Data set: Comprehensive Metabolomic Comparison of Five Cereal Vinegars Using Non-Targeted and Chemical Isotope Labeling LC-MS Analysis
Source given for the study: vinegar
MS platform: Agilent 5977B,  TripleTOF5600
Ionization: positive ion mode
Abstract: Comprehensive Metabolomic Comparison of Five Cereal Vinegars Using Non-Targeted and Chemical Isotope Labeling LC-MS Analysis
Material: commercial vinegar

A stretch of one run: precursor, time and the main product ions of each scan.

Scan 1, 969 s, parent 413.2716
m/z	Relative
70.0686	15.12
84.0446	6.88
86.0968	3.48
105.0676	2.57
130.0681	5.71
141.0653	5.95
144.1012	100.00
169.0763	6.51
182.0952	6.76
195.0763	6.99
196.0720	1.75
197.1313	15.82
221.0752	5.58
254.1436	8.98
281.0756	8.39
281.1442	4.20
291.1129	8.54
301.1412	13.03
353.1459	9.41
353.2122	9.41
368.2187	4.80
395.3008	4.98

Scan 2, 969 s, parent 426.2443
m/z	Relative
86.0985	3.30
103.0536	2.06
120.0806	44.29
126.0885	14.83
136.0763	3.56
154.0853	41.99
249.1570	6.41
267.1607	100.00
295.1298	5.23
295.1440	8.72
322.0923	5.47
324.1421	5.49
380.2211	1.98
390.2440	4.01
390.2704	6.02
408.1388	6.16
408.2691	2.05

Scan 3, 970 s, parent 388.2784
m/z	Relative
73.0473	36.23
86.0982	18.98
99.0435	7.97
101.0597	10.73
109.0996	9.29
111.0422	7.50
129.0518	16.16
129.0580	12.13
153.0932	8.80
166.1154	10.31
178.9637	7.14
184.1290	18.10
184.1444	12.07
207.0309	6.40
212.1217	7.77
222.9362	7.97
248.9844	22.46
250.9624	31.01
266.9926	80.96
267.0125	13.09
281.0339	11.93
281.0471	17.90
284.9991	18.02
285.0872	9.01
355.0643	100.00
355.0802	40.06
371.0970	13.71
371.1147	13.71

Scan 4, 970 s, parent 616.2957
m/z	Relative
70.0666	26.05
86.0969	1.16
166.0793	4.84
166.0856	8.06
263.1111	2.03
263.1374	100.00
263.1582	6.09
376.2208	4.86
570.2316	14.94
598.3256	27.54
616.2919	55.76

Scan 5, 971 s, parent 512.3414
m/z	Relative
70.0696	30.33
144.0908	15.35
167.0663	16.53
172.0768	11.18
229.1474	100.00
229.1643	32.27
284.1954	14.38
311.1625	15.04
342.2410	15.77
466.1944	27.62
477.2401	27.94
494.1867	37.91

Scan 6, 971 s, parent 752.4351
m/z	Relative
86.0993	25.76
182.1008	13.38
209.0894	12.90
285.2051	13.39
299.1790	13.72
300.1733	17.18
343.1515	11.02
351.1926	11.15
385.2320	11.68
407.2615	16.00
408.1321	12.02
408.2694	40.06
430.2545	24.67
431.2749	24.71
435.2663	12.41
436.2440	18.64
493.2807	83.06
522.3166	27.20
549.3095	23.23
550.3062	100.00
620.3480	19.75
621.3154	22.24
621.3372	42.02
621.3724	39.55
680.2277	10.34
734.1790	26.86
734.3052	10.75
752.4436	89.75

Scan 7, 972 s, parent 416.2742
m/z	Relative
70.0661	3.49
72.0881	14.18
86.0977	54.25
88.0479	7.84
95.0479	8.14
120.0764	9.15
120.0880	4.57
128.0743	28.34
144.1007	100.00
159.0585	5.26
181.0561	16.86
189.0410	11.48
236.1086	12.83
245.1706	52.29
245.1960	13.07
257.1871	40.19
280.0652	6.99
285.1815	42.31
312.0235	7.37
398.1653	33.33

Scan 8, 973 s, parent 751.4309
m/z	Relative
69.0744	3.77
70.0655	1.90
86.0969	16.82
147.0932	4.12
171.1102	5.93
181.0999	9.15
186.0896	7.73
199.1862	14.39
209.0937	8.19
237.1474	5.24
294.1805	9.72
299.1627	5.88
389.2550	8.94
393.2244	8.99
407.2449	32.01
407.2773	30.88
430.2561	36.43
435.2619	44.92
492.2729	62.70
549.3016	84.81
549.3265	14.61
549.3652	2.66
620.2997	11.29
620.3381	100.00
733.2847	6.14
733.4147	15.34
734.4412	9.22
751.4307	67.92

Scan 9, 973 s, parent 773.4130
m/z	Relative
279.1295	0.76
339.1727	2.11
383.1452	0.90
414.0885	2.33
429.2033	1.90
532.2699	1.58
565.1813	2.18
565.3239	1.63
589.2757	3.33
589.3104	3.89
614.3224	1.70
660.3019	3.23
660.3243	2.94
660.3480	15.26
684.3197	2.39
773.4075	100.00

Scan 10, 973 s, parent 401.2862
m/z	Relative
72.0851	0.97
120.0825	1.66
131.0502	2.61
162.0519	1.45
181.0665	1.02
208.0542	1.10
213.0209	1.66
213.0487	2.22
219.0518	2.25
225.0588	1.71
235.0807	1.75
237.0724	2.34
238.1056	2.34
248.0472	1.79
249.1141	2.40
264.0597	1.23
279.0642	8.88
283.0868	5.11
290.0543	2.59
307.0464	6.65
315.0984	1.35
350.0946	2.84
351.0797	2.13
353.0623	2.14
368.0914	4.37
383.1161	11.89
383.1855	3.34
401.2827	100.00

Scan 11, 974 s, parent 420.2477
m/z	Relative
70.0663	4.20
96.0489	6.77
127.0575	4.24
131.0833	4.31
141.0595	4.47
149.0214	9.19
150.0324	6.15
158.0668	12.62
159.0789	6.34
167.0857	6.49
182.1476	5.08
189.0855	6.90
209.1299	5.45
219.1049	35.23
245.1219	5.90
262.1071	4.06
265.0525	6.13
267.0956	8.21
277.1919	73.88
295.0910	6.47
318.1420	4.48
325.2126	6.79
342.1132	4.64
355.1147	10.64
374.1023	9.71
374.1965	7.29
402.2065	7.55
420.2500	100.00

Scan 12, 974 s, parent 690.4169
m/z	Relative
86.0981	7.95
157.1338	1.45
186.0869	5.21
199.1787	6.70
227.1724	3.81
228.1380	4.22
239.1697	1.53
253.1956	2.27
271.1739	15.61
279.1707	4.93
299.1722	28.03
313.2106	2.14
341.2105	3.75
355.2308	1.55
367.2354	2.73
384.2601	12.96
412.2567	33.15
446.2453	2.67
464.2521	3.43
480.3186	3.61
497.3451	9.39
514.2856	1.49
525.3284	12.98
525.3548	5.66
531.3152	1.52
577.3170	2.11
672.4127	5.41
690.4208	100.00

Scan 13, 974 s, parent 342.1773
m/z	Relative
77.0375	2.51
97.0625	1.41
120.0516	6.26
129.0678	4.87
153.9942	7.98
156.0789	10.71
168.0743	6.48
168.0869	3.70
195.0666	3.99
206.0834	6.15
252.0867	6.81
259.0920	2.30
296.1004	2.46
342.1732	100.00

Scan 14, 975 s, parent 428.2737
m/z	Relative
55.0557	8.08
72.0842	100.00
86.0989	4.04
99.0434	10.84
132.1033	2.50
151.0718	2.68
152.1135	10.75
166.1212	8.42
167.0766	5.63
170.1201	42.48
171.1148	8.55
180.0245	8.77
180.1069	11.69
184.1315	23.65
194.1134	27.32
198.1118	89.70
212.1249	12.70
231.1707	71.04
269.1789	10.72
293.1874	14.92
297.1724	3.75
329.1452	29.64
350.1568	4.08

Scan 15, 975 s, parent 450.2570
m/z	Relative
86.0982	7.41
120.0764	2.74
136.0833	2.34
139.0383	1.77
140.0703	2.37
178.0870	4.01
181.0532	1.35
182.1582	2.70
189.0904	2.07
192.1006	2.78
199.1361	2.83
215.1323	1.47
230.1272	3.04
238.1031	21.58
252.1357	4.77
276.1102	1.66
291.1676	6.84
319.1811	2.68
337.1472	1.84
337.1748	45.34
351.1914	4.69
386.1357	0.98
402.1415	1.00
404.2371	4.03
414.1450	4.08
432.1819	4.16
432.2816	2.08
450.2596	100.00

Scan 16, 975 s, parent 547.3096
m/z	Relative
70.0685	13.51
86.0963	3.08
128.0657	1.50
144.1017	30.91
167.0766	1.72
191.0161	12.83
257.1821	10.10
263.1382	100.00
285.1880	6.72
369.0994	2.55
382.2451	5.19
501.2899	2.97
529.1584	9.16
529.2720	4.58
547.3177	4.65

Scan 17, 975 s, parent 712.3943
m/z	Relative
368.1985	2.19
370.2472	2.93
381.2047	1.11
400.1982	3.05
406.2385	2.30
416.2191	1.55
452.2361	6.07
452.2546	7.69
519.3337	4.34
565.3026	2.71
565.3344	17.04
668.3452	0.98
712.3913	100.00

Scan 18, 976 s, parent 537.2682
m/z	Relative
70.0669	1.84
73.0480	5.65
86.0934	7.50
147.0628	2.67
207.1209	4.23
208.0359	2.12
213.1230	15.01
221.0857	6.56
227.0609	2.21
230.0843	2.23
235.1035	4.50
249.9914	3.49
276.1172	4.88
279.0681	4.91
281.0508	11.70
282.0371	9.25
282.0573	18.97
326.9635	3.99
327.9531	2.66
327.9748	3.99
341.1351	5.43
343.1569	6.81
440.2047	13.87
440.2214	8.48
474.2491	4.80
519.1424	5.02
519.2871	1.67
537.2653	100.00

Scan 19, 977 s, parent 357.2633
m/z	Relative
67.0572	22.22
70.0666	30.28
84.0472	37.33
87.0431	37.97
91.0526	43.16
95.0846	35.28
107.0588	18.72
107.0844	28.08
115.0336	29.11
115.0439	19.41
133.0449	41.74
134.1043	10.47
144.0758	10.86
167.0729	23.38
189.1661	37.33
209.1784	13.09
214.1236	66.21
223.0595	27.02
227.1067	40.91
229.1647	54.78
233.2117	27.64
242.0965	56.29
252.1101	57.44
262.1209	29.29
309.1198	31.82
339.1349	100.00
339.2662	33.33
357.2660	34.21

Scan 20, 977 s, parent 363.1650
m/z	Relative
69.0357	46.76
87.0396	58.36
93.0688	15.57
105.0597	4.14
114.9463	4.33
142.0678	19.23
144.0944	38.73
145.1109	14.58
155.0682	40.20
173.0791	5.31
191.1072	11.16
206.0833	5.79
217.0575	11.88
292.2027	100.00
327.1805	7.30

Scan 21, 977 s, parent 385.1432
m/z	Relative
137.0564	11.70
178.0785	13.33
183.0363	10.14
189.0688	24.05
190.0620	10.33
195.0617	24.42
195.0793	17.45
203.0833	17.79
206.0688	16.14
210.0795	10.86
213.0704	43.75
223.0679	14.93
231.0658	15.19
234.0631	17.20
240.0718	15.49
241.0921	58.19
249.0914	47.32
251.0916	15.83
261.0796	12.11
266.0852	12.22
269.0759	20.49
279.0675	16.69
281.0941	100.00
281.1068	25.13
286.0796	44.37
299.0913	25.92
299.1078	12.96
367.1972	14.36

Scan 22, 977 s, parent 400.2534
m/z	Relative
70.0675	11.24
86.0985	23.27
131.0838	6.15
133.9904	60.89
158.0928	29.27
193.0681	14.93
208.0491	2.58
211.0676	5.20
234.0416	73.54
239.0898	8.31
240.0675	5.55
311.1528	6.32
327.1396	3.24
340.1376	13.21
354.1664	20.23
355.1206	3.38
364.2662	3.42
400.2575	100.00

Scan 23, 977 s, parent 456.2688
m/z	Relative
70.0672	3.03
86.0962	100.00
116.0682	11.71
133.0652	12.53
133.9948	12.58
166.0529	9.33
200.1281	58.91
228.1090	21.88
228.1268	49.23
251.1341	22.95
297.1371	12.49
297.1553	6.24
305.1551	25.30
341.2108	26.76
353.1919	10.21
368.1403	13.90
396.1543	14.41
438.2040	7.58

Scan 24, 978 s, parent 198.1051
m/z	Relative
67.0553	26.95
68.0552	7.76
69.0361	11.72
71.0492	15.86
74.9307	4.07
86.0617	86.96
92.0456	4.51
95.0869	13.76
115.0585	15.14
119.0646	25.66
132.0784	100.00
133.0803	37.99
133.0894	16.28
133.9898	5.44
134.0882	59.91
150.0958	11.52
152.0942	11.60
170.0582	58.25

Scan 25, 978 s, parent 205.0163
m/z	Relative
56.9443	15.34
56.9686	33.76
65.0414	26.25
77.0429	10.71
79.0564	10.85
81.0731	10.99
87.0464	75.88
91.0573	25.22
93.0673	29.42
95.0815	3.96
102.0431	16.43
107.0894	16.83
115.0559	43.63
117.0612	8.80
120.0777	31.20
121.0299	26.86
144.0595	9.76
149.0267	34.74
159.0110	100.00

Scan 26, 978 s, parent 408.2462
m/z	Relative
55.0629	1.22
120.0812	0.90
136.0338	0.96
149.0223	2.01
152.1098	2.03
162.0531	1.57
163.0828	1.58
166.0852	9.83
168.1059	3.74
176.0708	4.92
182.0795	13.85
194.0838	13.46
196.0986	1.15
202.1224	2.34
231.1200	2.82
249.1573	11.71
267.1577	1.35
277.1452	6.18
294.1765	2.83
294.2224	3.54
295.1618	61.23
408.2490	100.00

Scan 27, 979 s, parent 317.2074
m/z	Relative
55.0625	2.19
69.0705	19.62
72.0839	48.61
86.0981	69.68
95.0919	11.51
131.0890	6.76
135.0809	6.86
144.0987	56.49
146.1165	39.23
168.0393	15.30
200.1664	100.00
228.1606	4.46
257.1036	28.39
299.1889	20.42

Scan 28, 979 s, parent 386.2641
m/z	Relative
55.0551	6.91
56.0518	4.65
69.0721	9.67
72.0835	24.96
86.0981	100.00
114.0916	14.09
142.0863	3.70
149.9671	5.70
191.0146	6.43
198.0194	2.18
199.1789	2.19
227.0726	2.34
234.0238	7.12
235.0018	11.90
245.1870	56.98
254.0769	4.95
255.1567	7.43
277.0784	7.75
294.0810	2.66
305.1538	2.71
340.1154	8.59
341.0869	8.60
368.2052	11.91

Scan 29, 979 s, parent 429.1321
m/z	Relative
70.0690	1.48
72.0869	5.24
86.1017	2.45
127.0880	1.49
129.0715	6.01
133.9908	100.00
143.0738	4.22
144.0777	20.10
144.1025	4.23
149.9628	2.16
154.0635	3.28
171.0890	16.72
182.0556	5.95
190.0508	7.29
227.0514	1.33
231.1634	1.34
234.0417	98.05
234.1869	5.40
247.0717	8.31
252.0544	12.60
254.0960	1.41
296.0956	1.52
298.1412	9.13
298.1597	3.04
383.1672	8.63
401.1483	30.00
411.1855	19.67
411.2096	16.98

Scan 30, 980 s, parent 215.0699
m/z	Relative
65.9621	4.27
67.0573	6.46
68.0507	8.67
79.9854	2.35
106.0000	18.95
106.9794	2.72
107.9787	25.95
117.0560	17.07
122.0994	17.43
132.0841	27.20
133.9903	100.00
168.0979	30.69
187.1114	26.98

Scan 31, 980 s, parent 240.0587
m/z	Relative
55.9362	5.06
56.9690	5.10
84.9628	6.23
85.0320	24.94
140.0014	16.00
140.0086	100.00
148.0687	8.23
153.0706	16.74
166.0518	39.21
168.1052	65.72
170.0730	35.28

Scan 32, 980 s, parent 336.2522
m/z	Relative
123.1172	3.17
127.0536	4.02
131.0732	4.90
132.0793	7.39
133.0880	15.20
133.1010	3.70
133.9924	4.96
146.0987	12.51
147.1009	6.06
148.1039	3.48
149.9621	25.32
160.0756	3.61
160.1198	2.71
174.1286	10.77
175.1018	3.78
176.0972	3.79
194.0096	1.99
205.0176	8.18
213.0169	3.12
258.2242	30.81
272.2342	8.22
272.2545	8.83
300.2213	18.55
300.2370	44.21
318.1044	5.09
318.1422	6.37
318.2449	100.00
336.2488	5.24

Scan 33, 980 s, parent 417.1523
m/z	Relative
123.0479	12.28
129.0686	12.57
145.0635	35.01
147.0812	10.07
159.0771	31.42
160.0631	14.00
167.0681	100.00
181.0618	11.18
181.0675	18.63
187.0763	22.72
215.0692	12.18
216.0389	12.21
221.0544	12.35
231.0948	12.62
235.0776	42.43
249.0842	13.11
251.0738	8.77
263.0826	76.32
265.0916	13.51
297.0982	19.08
309.0814	14.60
319.2154	19.78
327.0797	20.02
338.0807	15.27
341.1431	20.45
371.1793	10.66
387.1279	21.78
417.1586	53.71

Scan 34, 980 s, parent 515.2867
m/z	Relative
70.0668	25.23
86.0901	8.95
116.0733	2.60
177.0565	9.63
184.0459	3.27
213.1239	100.00
326.2100	8.71
353.1195	9.06
479.1516	5.28

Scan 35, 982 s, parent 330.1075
m/z	Relative
55.0562	6.96
65.0415	15.15
86.0992	78.40
98.9822	9.34
135.0875	43.65
136.0734	21.90
137.9815	44.11
158.0491	35.39
172.1178	24.64
177.0498	24.98
182.0773	12.67
208.0518	67.72
210.0755	13.60
211.0369	68.20
238.0970	28.98
269.0737	15.40
269.0864	46.19
284.0887	31.63
284.1291	31.66
315.0746	33.33
315.0854	100.00
315.1034	50.00

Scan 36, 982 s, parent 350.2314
m/z	Relative
91.0556	3.11
120.0779	5.94
121.0968	1.19
146.1012	5.24
164.0721	1.39
165.0778	10.46
166.0748	5.59
176.1403	2.88
177.0705	2.89
183.1042	5.87
191.0878	6.00
202.1637	1.54
204.1733	1.55
234.1384	9.96
237.1714	5.01
248.1751	6.84
260.2303	3.50
286.2192	3.67
304.2154	2.84
304.2303	9.46
332.1920	8.90
332.2218	25.71
350.2340	100.00

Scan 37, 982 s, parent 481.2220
m/z	Relative
159.0758	1.70
159.0833	2.84
170.0695	4.69
171.0844	2.35
172.0733	2.36
187.0816	2.46
190.1009	1.86
191.0751	1.86
198.0642	2.53
202.0584	2.56
217.0898	3.97
219.1013	3.00
222.1178	2.68
231.0988	12.99
232.1068	11.95
241.1785	2.10
249.1134	15.97
250.1140	12.08
260.0641	2.90
262.1244	2.18
291.1278	49.71
292.1250	100.00
322.1698	3.23
383.1964	2.64
407.1993	1.81
439.9963	7.54
463.2513	1.93
481.2173	5.92

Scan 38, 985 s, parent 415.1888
m/z	Relative
72.0820	5.99
86.0981	3.93
107.0873	4.38
120.0840	6.18
149.0585	3.45
167.0738	1.82
169.9969	7.36
205.1261	6.06
253.0959	2.24
265.1088	9.19
268.0767	9.24
294.0930	2.42
313.1649	9.99
369.1265	10.84
369.2553	2.71
397.1500	11.25
397.2659	8.44
397.2879	4.22
415.1928	100.00

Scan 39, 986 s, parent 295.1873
m/z	Relative
65.0386	17.49
93.0722	20.93
149.0508	26.49
236.1270	100.00
277.2017	72.24

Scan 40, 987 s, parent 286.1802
m/z	Relative
57.0739	1.58
69.0685	1.74
70.0659	1.97
93.0691	2.27
98.0636	2.07
99.0992	6.51
105.0680	1.61
124.0420	3.49
137.0233	2.45
144.0952	2.51
145.1044	4.72
152.0559	6.45
153.0642	1.62
166.1228	6.07
167.0692	2.70
170.0521	2.73
182.0553	3.53
183.0583	1.42
183.0695	2.83
186.0915	1.43
195.1301	3.65
198.0894	83.40
212.0765	2.28
240.0696	1.62
240.1702	1.62
267.3183	2.57
268.1689	100.00
286.1797	12.89

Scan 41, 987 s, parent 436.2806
m/z	Relative
86.0971	7.74
96.0425	7.78
97.0680	3.79
126.0937	0.72
149.0192	5.87
154.1532	1.59
178.0973	1.71
182.1453	1.73
182.1559	10.30
182.1672	2.60
204.0785	2.75
208.0970	1.85
217.0907	1.89
225.1584	2.89
261.1154	3.11
273.1411	3.18
277.1904	30.74
319.1560	3.44
319.1673	3.44
323.1913	12.68
338.2414	1.18
418.2023	1.31
418.2229	8.53
418.2557	1.31
436.2760	100.00

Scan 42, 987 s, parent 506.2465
m/z	Relative
86.0988	14.00
120.0850	45.48
200.1057	96.07
214.1367	11.04
223.1058	22.54
313.1375	53.41
460.1912	97.10
460.2064	32.37
488.2735	100.00

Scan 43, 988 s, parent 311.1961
m/z	Relative
69.0717	28.74
73.0529	8.86
84.0462	9.51
95.0170	3.37
95.0892	6.74
98.9752	3.44
105.0713	3.54
109.1085	7.22
114.0546	14.77
123.0443	3.84
125.0981	7.73
137.0869	4.05
145.1008	4.17
152.1060	100.00
181.1216	9.31
190.9980	9.56
198.1138	9.74
207.0204	4.97
221.1057	46.26
265.1686	22.52
275.2046	5.73

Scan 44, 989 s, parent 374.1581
m/z	Relative
86.0980	14.83
95.0878	5.20
127.0564	11.26
128.0634	22.62
129.0684	37.62
131.0532	12.20
145.0641	6.42
146.0759	7.24
155.0569	6.63
157.0621	26.71
158.0748	8.37
160.0530	23.60
169.1066	5.20
173.0564	7.01
174.0649	61.23
175.0735	68.51
187.0776	5.47
189.0917	51.86
199.0763	7.52
215.0801	20.52
233.0801	100.00
268.0008	6.54
269.0122	6.56
270.0096	13.13
283.0512	6.73
311.1054	9.40
358.0693	21.42
374.1579	11.60

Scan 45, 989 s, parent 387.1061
m/z	Relative
121.0618	10.66
122.0421	10.70
133.0310	8.37
144.0935	11.63
147.0383	8.81
152.0647	14.93
161.0258	9.22
175.0320	12.82
181.0427	9.77
193.0461	25.22
193.1033	10.10
201.0574	25.76
203.0636	10.35
209.0606	21.01
236.1259	14.88
238.0381	7.47
238.1339	14.94
264.0712	7.87
265.0472	13.79
266.0633	7.90
283.0595	40.72
308.0695	59.47
319.0640	8.65
323.0999	21.75
326.0735	21.86
369.0984	100.00
369.1319	18.60
369.1794	13.95

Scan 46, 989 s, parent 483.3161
m/z	Relative
72.0844	6.23
86.0988	100.00
114.0876	23.52
116.0686	3.96
120.0825	20.12
159.0967	9.26
227.1690	38.72
255.1523	11.72
255.1716	85.01
340.2450	81.25
344.1367	13.62
368.1497	21.13
368.2458	35.23
368.2562	52.83
437.1475	34.55
465.1925	7.92
483.3156	24.21

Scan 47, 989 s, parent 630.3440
m/z	Relative
70.0684	0.96
169.1203	2.98
177.0510	6.85
187.0958	3.13
189.0758	3.15
213.1208	6.68
287.1498	1.94
319.1724	8.18
329.1605	8.30
348.1610	3.20
558.2808	5.41
630.3528	100.00

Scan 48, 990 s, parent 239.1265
m/z	Relative
67.0596	9.38
73.0303	29.36
77.0425	75.36
79.0560	20.37
81.0358	41.22
105.0714	76.33
119.0894	100.00
128.0633	12.96
129.0690	26.03
133.0938	26.42
133.1037	59.44
143.0823	27.39
147.1137	41.68
161.0953	29.07
169.0589	44.67
193.0897	47.73

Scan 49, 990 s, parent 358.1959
m/z	Relative
91.0560	2.16
121.0713	9.96
152.0613	16.74
167.0693	5.85
190.0921	15.60
209.0907	9.81
226.1199	13.61
263.0711	11.01
341.0998	100.00

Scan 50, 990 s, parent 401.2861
m/z	Relative
70.0679	1.35
81.0694	2.17
131.0567	1.84
167.0648	3.12
169.0158	2.09
191.0604	4.45
219.1385	1.19
248.0839	2.54
259.0863	5.18
286.1415	1.36
308.0562	5.65
355.1413	2.28
355.1758	2.28
372.1192	1.55
383.1367	3.15
383.1822	4.73
383.2334	3.15
401.2877	100.00

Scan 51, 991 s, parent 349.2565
m/z	Relative
81.0738	15.55
91.0587	24.72
111.1144	27.30
113.0935	36.74
151.0380	42.45
157.0757	21.65
175.1153	45.71
179.0790	11.56
188.1098	71.06
192.0879	47.87
206.1305	37.20
277.2148	100.00
289.1538	58.76
